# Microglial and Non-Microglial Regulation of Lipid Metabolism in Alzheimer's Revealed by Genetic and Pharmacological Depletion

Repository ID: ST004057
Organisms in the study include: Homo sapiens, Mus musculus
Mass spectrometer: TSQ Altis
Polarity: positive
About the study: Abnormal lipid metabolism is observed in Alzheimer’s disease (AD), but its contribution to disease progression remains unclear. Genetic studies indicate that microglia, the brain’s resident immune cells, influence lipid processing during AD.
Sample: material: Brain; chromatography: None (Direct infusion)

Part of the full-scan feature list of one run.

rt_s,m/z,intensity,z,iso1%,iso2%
312,810.9,2.8e5,-,-,-
312,625.9,2.8e5,-,-,-
312,697.9,2.0e5,-,-,-
313,666.9,2.9e5,-,-,-
313,873.1,2.7e5,-,-,-
313,634.1,2.4e5,-,-,-
313,980.1,2.2e5,-,-,-
313,962.4,2.1e5,-,-,-
313,918.0,2.0e5,-,-,-
314,912.4,3.8e5,1,89,-
314,859.5,3.6e5,-,-,-
314,932.8,3.1e5,-,-,-
314,645.2,3.0e5,-,-,-
314,968.3,2.7e5,1,64,-
314,972.9,2.6e5,-,-,-
314,683.9,2.4e5,-,-,-
315,657.8,3.6e5,-,-,-
315,937.5,3.2e5,-,-,-
315,843.3,3.2e5,-,-,-
315,647.6,3.0e5,-,-,-
315,688.2,3.0e5,-,-,-
315,749.0,3.7e5,-,-,-
315,872.5,3.6e5,-,-,-
315,857.4,2.8e5,-,-,-
315,614.6,2.6e5,-,-,-
315,610.6,2.6e5,-,-,-
315,983.8,2.5e5,-,-,-
316,985.4,3.6e5,-,-,-
316,920.2,3.5e5,-,-,-
316,633.8,3.4e5,-,-,-
316,981.6,3.1e5,-,-,-
316,648.5,3.1e5,-,-,-
316,661.1,3.0e5,-,-,-
316,899.9,2.9e5,-,-,-
316,879.2,2.9e5,-,-,-
316,612.9,2.7e5,-,-,-
316,715.7,2.7e5,-,-,-
316,676.0,2.7e5,-,-,-
316,825.0,2.6e5,-,-,-
317,617.8,3.5e5,-,-,-
